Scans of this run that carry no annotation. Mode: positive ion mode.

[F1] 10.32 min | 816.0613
181.0798 25
195.0996 26
217.1117 24
446.7148 28
813.5297 21
816.0610 999

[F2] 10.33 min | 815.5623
117.0900 15
184.8858 17
284.8184 15
447.2918 14
815.5616 999

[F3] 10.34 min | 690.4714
190.9011 46
687.5162 44
688.6017 34
690.4713 999

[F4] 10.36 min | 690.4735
190.9012 94
295.1169 45
669.4572 34
687.4733 74
687.5362 60
690.4705 999

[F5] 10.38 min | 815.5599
99.0790 6
117.0922 6
123.0451 6
184.8912 7
186.1247 11
284.8138 8
342.7780 7
447.2968 12
563.3778 7
651.4668 6
679.4603 8
796.5582 6
815.5599 999

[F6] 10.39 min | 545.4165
137.0576 180
197.0795 132
261.1461 873
262.1494 132
291.1997 136
298.3545 192
543.3940 210
543.4399 131
545.4107 999

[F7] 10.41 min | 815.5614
284.8152 8
496.3307 6
563.3828 7
815.5605 999

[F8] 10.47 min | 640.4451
80.9486 51
237.1093 38
283.2646 120
284.8165 57
311.2932 47
637.4706 49
638.3986 39
640.4456 999

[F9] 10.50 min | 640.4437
123.0415 41
197.0826 43
237.1128 39
281.1436 34
283.2654 93
284.8143 36
311.2951 42
638.5996 54
640.4462 999

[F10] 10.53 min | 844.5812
195.0643 25
237.1079 20
342.7778 37
844.5829 999

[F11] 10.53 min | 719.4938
223.0984 37
716.5093 41
717.4957 99
719.4919 999

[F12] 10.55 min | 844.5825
123.0428 20
190.9052 18
206.8927 17
284.8128 21
844.5834 999

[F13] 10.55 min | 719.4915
137.0601 42
184.8920 66
342.7769 45
716.5278 55
717.4310 40
717.5049 83
719.4924 999

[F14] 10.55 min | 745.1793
467.3080 41
743.5087 42
745.1776 999

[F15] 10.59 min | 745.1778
123.0461 52
167.0577 113
225.0432 59
239.0990 79
281.0500 142
282.0481 58
284.8127 103
299.0629 257
300.0618 151
301.0615 58
355.0732 125
359.0269 128
664.0371 87
745.1780 999

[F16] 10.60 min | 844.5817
215.1453 6
342.7872 6
447.2962 9
505.3430 6
621.4186 7
679.4621 8
782.1829 8
843.0652 6
844.5807 999

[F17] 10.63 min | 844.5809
80.9480 6
117.0926 8
162.9029 6
175.1321 7
179.1066 8
311.1443 7
352.8056 6
389.2542 9
447.2950 11
505.3379 6
679.4601 11
737.5023 7
783.1915 6
844.5809 999

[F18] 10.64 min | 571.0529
123.0412 60
164.9204 98
173.0775 64
181.0837 78
237.1103 53
342.7788 58
569.4307 54
571.0521 999

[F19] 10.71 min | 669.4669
177.0199 47
237.1122 90
284.8162 50
295.1202 51
311.2908 110
669.4639 999

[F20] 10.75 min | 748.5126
190.9002 39
295.1512 61
744.7518 38
744.8448 255
745.1776 515
745.5042 461
745.8392 111
746.1877 52
746.5692 42
748.5163 999

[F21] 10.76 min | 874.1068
137.0547 20
190.9007 20
209.0771 23
270.1397 16
284.8149 16
309.1218 17
871.4595 17
872.5922 120
874.1016 999

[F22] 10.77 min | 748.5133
125.1002 53
181.0803 82
190.9009 55
664.0742 53
744.8409 479
745.1792 494
745.5114 452
745.8434 166
746.1851 112
748.5126 999

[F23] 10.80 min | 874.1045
209.0802 17
217.1068 14
267.1185 19
325.1610 13
413.1839 12
872.5920 70
874.1045 999

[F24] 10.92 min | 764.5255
123.0446 55
157.1240 95
211.0920 50
217.1163 40
249.1100 36
764.5258 999

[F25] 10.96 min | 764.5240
123.0418 57
157.1222 75
467.3071 48
539.2828 59
761.5799 61
764.5256 999

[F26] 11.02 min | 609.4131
123.0416 30
123.0806 22
179.0668 20
181.0850 32
195.1047 24
197.0786 33
263.0262 21
308.2943 27
321.1339 22
606.4490 33
606.6940 26
607.3436 28
607.4193 32
609.4121 999

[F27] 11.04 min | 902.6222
117.0919 14
215.1685 12
227.8851 20
902.6231 999

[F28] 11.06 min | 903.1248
901.6261 26
902.1138 32
902.6235 999
902.9601 13
903.0306 17
903.1231 870
903.5464 18

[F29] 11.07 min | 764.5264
123.0431 47
190.9025 54
283.1178 27
329.1588 31
369.1854 38
409.2708 36
421.2332 32
525.3653 29
761.5448 27
761.5902 28
762.2969 26
764.5242 999

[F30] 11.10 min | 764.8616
64.9771 31
101.0762 32
123.0407 31
125.0808 30
190.9022 41
210.0856 32
427.1960 30
764.8596 999

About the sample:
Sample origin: Homo sapiens
Mass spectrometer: maXis
Preparation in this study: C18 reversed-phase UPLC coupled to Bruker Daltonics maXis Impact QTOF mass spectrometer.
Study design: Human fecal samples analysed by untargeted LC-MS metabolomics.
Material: feces
Method: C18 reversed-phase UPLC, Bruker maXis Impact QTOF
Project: ONR - Human- QTOF
